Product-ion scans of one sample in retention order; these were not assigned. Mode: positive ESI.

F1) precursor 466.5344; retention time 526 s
242.2842	3
466.5354	100

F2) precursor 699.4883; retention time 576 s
313.2721	10
384.3270	61
385.3287	12
401.3527	30
573.4897	22
574.4902	8
575.5028	100
576.5073	32
665.5989	26
666.6006	8

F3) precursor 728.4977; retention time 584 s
148.9977	11
183.0402	11
337.2739	12
599.5046	100
600.5076	38
601.5186	43
602.5218	17
603.5358	33
604.5428	14
728.4951	84

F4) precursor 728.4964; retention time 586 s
183.0432	13
263.2347	15
337.1041	15
337.2739	19
599.5029	100
600.5042	38
601.5169	43
602.5169	13
603.5333	26
728.4970	83

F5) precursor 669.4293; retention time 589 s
87.0442	5
575.5018	30
576.4958	6
646.4265	7
646.9382	4
667.3972	14
669.4280	100

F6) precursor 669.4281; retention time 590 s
311.2927	7
575.5046	22
576.5082	8
646.4363	8
646.9257	5
647.4160	4
667.3984	12
669.4293	100

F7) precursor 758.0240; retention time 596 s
183.0416	6
184.0719	92
337.1635	9
573.4890	9
575.5009	26
629.5507	32
630.5524	16
631.5702	8
755.4578	8
758.0188	100

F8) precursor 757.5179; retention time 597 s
184.0725	73
185.0757	6
337.1647	9
573.4907	7
574.4910	5
575.5031	23
629.5480	27
630.5552	13
755.4556	8
757.5202	100

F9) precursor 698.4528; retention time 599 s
183.0420	9
239.2374	6
263.2367	8
313.2727	10
573.4874	24
574.4918	9
575.5029	100
576.5059	33
599.4987	7
698.4492	32

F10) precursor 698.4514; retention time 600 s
183.0417	8
239.2356	7
263.2348	7
313.2723	8
573.4894	22
574.4880	8
575.5040	100
576.5059	29
599.5040	5
698.4515	27

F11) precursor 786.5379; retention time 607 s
124.9984	3
175.1302	3
184.0733	100
185.0774	10
575.5054	3
599.5074	7
600.5083	5
601.5163	5
659.6019	5
786.5400	98

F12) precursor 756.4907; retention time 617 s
184.0735	25
337.1645	11
573.4882	7
575.5057	19
576.5045	7
627.5294	7
629.5500	42
630.5558	14
631.5639	10
756.4899	100

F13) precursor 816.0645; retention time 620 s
124.9990	2
184.0730	100
185.0771	5
337.1027	4
575.5068	2
629.5503	3
631.5607	6
632.5760	3
814.5575	7
816.0615	50

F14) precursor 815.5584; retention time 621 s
184.0728	100
185.0763	7
337.1059	2
575.4965	2
629.5532	2
630.5515	1
631.5665	8
632.5723	3
687.6231	1
815.5587	67

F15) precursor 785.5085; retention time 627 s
184.0729	46
417.2464	3
475.2857	3
575.5008	4
599.5073	8
600.5060	4
601.5226	6
658.5956	3
659.6020	4
785.5132	100

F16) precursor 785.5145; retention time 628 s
184.0728	42
185.0760	3
475.2914	3
575.5055	3
599.5038	7
601.5115	3
659.6088	3
762.5005	3
763.0062	5
785.5146	100

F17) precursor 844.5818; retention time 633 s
117.0898	3
184.0698	9
389.2477	2
575.5041	2
657.5834	4
658.5780	3
659.6001	4
660.6061	2
679.4543	3
844.5793	100

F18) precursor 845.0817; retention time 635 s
87.0446	2
184.0728	9
447.3012	4
657.5816	5
658.5855	3
843.3973	2
843.4706	2
843.5247	7
843.5690	10
845.0829	100

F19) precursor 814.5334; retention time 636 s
87.0457	4
184.0726	94
185.0684	8
533.3325	3
575.5089	4
591.3746	3
629.5574	5
631.5755	4
632.5656	3
814.5377	100

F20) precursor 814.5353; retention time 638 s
184.0729	67
475.2886	3
533.3207	3
575.5029	3
629.5468	7
631.5682	2
649.4163	3
707.4503	3
791.5432	3
814.5315	100

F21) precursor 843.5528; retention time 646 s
87.0457	4
184.0718	8
575.5016	4
599.5117	2
657.5810	3
658.5902	3
707.4519	4
765.4998	3
843.5549	100

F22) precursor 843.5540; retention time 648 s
87.0451	2
184.0751	5
359.2096	2
417.2460	2
575.5042	3
591.3688	2
649.4091	3
820.5434	2
841.5883	3
843.5558	100

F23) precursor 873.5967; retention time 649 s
447.2941	3
575.5052	2
592.2684	2
621.4177	2
679.4586	3
873.6036	100

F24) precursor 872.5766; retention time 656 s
229.1385	3
417.2415	2
533.3278	2
591.3655	2
593.2745	2
649.4286	2
707.4766	2
766.4901	2
870.5949	4
872.5754	100

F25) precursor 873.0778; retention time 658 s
87.0445	2
200.1227	3
417.2451	2
475.2911	3
533.3314	4
534.3205	2
591.3757	3
649.4092	3
849.5595	2
873.0781	100

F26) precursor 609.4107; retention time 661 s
203.0536	5
609.4108	100

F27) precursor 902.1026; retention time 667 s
200.1203	3
417.2490	2
533.3295	4
591.3689	4
649.4090	2
707.4520	2
733.4875	3
765.4944	3
899.1271	2
902.0991	100

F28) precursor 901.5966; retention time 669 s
417.2404	2
533.3231	3
591.3696	3
649.4141	2
707.4505	2
733.4730	2
765.5089	4
881.5814	2
899.5990	3
901.5960	100

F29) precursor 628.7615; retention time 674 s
621.4235	3
625.3135	3
628.7594	100

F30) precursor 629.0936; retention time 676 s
409.2650	4
467.3084	3
506.3351	3
629.0937	100

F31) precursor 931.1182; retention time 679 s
157.1167	2
200.1205	4
417.2515	2
533.3208	3
591.3701	3
765.4974	2
823.5414	2
928.1448	2
928.6350	3
931.1188	100

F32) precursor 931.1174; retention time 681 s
87.0449	3
115.0769	3
203.1250	3
417.2497	2
475.2907	3
533.3284	4
765.5037	3
881.5809	2
928.1459	2
931.1191	100

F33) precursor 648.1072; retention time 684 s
389.2468	5
648.1056	100

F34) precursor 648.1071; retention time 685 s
337.1021	3
563.3784	2
621.4142	4
648.1072	100

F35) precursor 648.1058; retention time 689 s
337.1022	4
409.7656	2
447.2815	2
525.3460	3
563.3678	2
632.0948	2
632.4313	4
632.7574	2
648.1053	100

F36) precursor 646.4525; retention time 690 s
409.2650	100
447.2899	83
505.3327	66
632.4225	53

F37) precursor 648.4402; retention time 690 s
337.1024	3
389.2470	1
409.2630	2
409.7795	1
505.3298	2
632.4195	2
648.4405	100

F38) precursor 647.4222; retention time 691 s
337.1099	11
389.2455	6
409.2707	6
438.2884	7
447.2887	10
621.4146	8
632.0892	6
647.4217	100

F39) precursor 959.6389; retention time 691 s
87.0435	3
157.1207	4
417.2293	3
591.3801	3
650.4207	2
707.4571	3
765.4951	3
881.5931	2
959.6404	100

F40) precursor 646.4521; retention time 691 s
438.2904	43
467.3057	43
563.3777	87
632.0911	100

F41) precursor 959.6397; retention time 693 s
157.1225	3
533.3281	5
707.4501	4
823.5509	3
939.6267	3
957.1417	3
957.6650	5
959.6405	100

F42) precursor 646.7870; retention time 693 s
394.2381	59
632.0875	100
632.4316	86

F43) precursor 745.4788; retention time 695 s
148.9974	46
301.2097	8
325.2098	8
489.2338	9
573.4843	10
597.4888	11
619.4662	17
623.4949	12
743.4585	13
745.4770	100

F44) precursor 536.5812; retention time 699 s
203.0535	3
282.2803	7
283.2847	3
284.2912	4
336.7984	3
354.8129	2
363.7972	2
426.7898	2
444.8072	2
536.5775	100

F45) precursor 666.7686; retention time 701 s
651.4298	5
666.7703	100

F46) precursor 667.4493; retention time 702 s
99.0815	2
311.2840	2
481.3130	2
651.4291	4
651.7643	5
652.1072	4
667.4500	100

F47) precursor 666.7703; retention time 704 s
389.2539	3
467.3092	4
481.3103	3
496.3362	3
533.3274	3
538.6013	4
591.3708	4
651.7709	5
663.5156	3
666.7698	100

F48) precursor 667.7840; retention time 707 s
380.2428	2
409.2693	1
505.3329	1
538.5870	1
651.4349	2
651.7709	2
652.1082	1
667.7876	100

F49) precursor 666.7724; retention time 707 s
380.2415	9
417.2494	8
438.2900	6
447.2994	7
467.3013	6
496.3300	7
538.6005	7
651.4283	8
651.7595	9
666.7686	100

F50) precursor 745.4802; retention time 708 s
148.9974	30
465.2323	11
467.2566	14
489.2419	10
573.4872	11
597.4823	9
619.4590	10
621.4791	12
743.4677	7
745.4762	100

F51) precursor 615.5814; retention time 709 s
615.5797	100

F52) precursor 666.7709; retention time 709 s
439.2040	30
495.2686	79
496.2679	56
538.5889	16
551.3315	58
552.3280	41
607.3934	46
608.3993	29
663.4446	17
666.7675	100

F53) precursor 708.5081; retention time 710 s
495.2667	75
496.2732	22
551.3282	89
552.3314	40
573.4896	27
595.4695	43
607.3922	100
608.3940	40
663.4538	76
664.4542	38

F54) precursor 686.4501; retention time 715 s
573.4894	7
574.4840	6
667.7892	5
670.7887	4
686.4477	100

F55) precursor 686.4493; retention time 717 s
447.2894	3
481.3073	4
573.4881	7
574.4983	4
670.7795	5
671.1160	6
683.4125	3
686.4503	100

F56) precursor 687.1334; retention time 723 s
186.1218	2
351.2304	2
447.2962	2
467.3174	2
573.4890	3
574.4943	2
671.1060	3
671.4449	2
685.4332	13
687.1341	100

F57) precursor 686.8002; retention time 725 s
186.1251	2
438.2822	2
447.2935	3
496.3329	2
573.4893	4
574.4978	2
686.8005	100

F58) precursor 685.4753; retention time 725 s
438.2825	80
447.2889	81
452.2856	65
573.4867	89
621.4304	69
683.4385	100

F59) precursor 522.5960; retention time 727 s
520.5812	11
522.5995	100

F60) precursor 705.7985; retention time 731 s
134.9814	24
573.4903	17
574.4959	9
576.5181	5
595.4690	29
596.4730	20
686.8000	7
690.1310	6
690.8025	7
705.8011	100

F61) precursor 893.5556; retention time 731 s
539.2412	100
540.2444	35
541.2490	7
583.2334	4
597.4737	2
614.2473	2
615.2598	28
616.2570	10
617.2628	3
893.5542	34

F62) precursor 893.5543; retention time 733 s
539.2420	100
540.2437	42
541.2486	8
583.2232	3
584.2382	2
614.2505	4
615.2592	28
616.2626	9
723.4891	3
893.5581	38

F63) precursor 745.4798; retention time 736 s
148.9953	15
167.0104	5
170.9777	6
467.2553	9
489.2324	6
619.4653	6
621.4861	6
623.5010	7
743.4599	11
745.4749	100

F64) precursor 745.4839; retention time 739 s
148.9967	15
301.2126	8
325.2090	9
443.2533	6
465.2416	6
467.2528	12
489.2241	11
599.5057	9
743.4683	10
745.4743	100

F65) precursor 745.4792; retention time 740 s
148.9970	17
301.2150	7
443.2537	5
465.2315	7
467.2518	9
489.2355	6
619.4669	5
621.4871	5
743.4638	7
745.4771	100

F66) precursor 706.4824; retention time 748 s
134.9810	14
409.2661	4
451.2217	2
573.4921	10
574.4910	3
595.4711	17
596.4796	8
597.4745	2
706.4838	100

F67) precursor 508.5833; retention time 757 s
506.5652	11
508.5819	100

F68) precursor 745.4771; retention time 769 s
148.9973	14
170.9767	5
301.2096	8
465.2386	5
467.2493	10
489.2341	10
621.4947	7
725.8347	5
743.4592	4
745.4776	100

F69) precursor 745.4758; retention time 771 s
148.9983	9
170.9777	6
301.2099	7
325.2057	8
443.2514	4
467.2541	11
489.2393	9
623.4988	5
743.4702	4
745.4758	100

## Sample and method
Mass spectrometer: maXis
This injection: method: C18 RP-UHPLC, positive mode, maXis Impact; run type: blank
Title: GFOP - Food - Plate12 fruit vegetable
Repository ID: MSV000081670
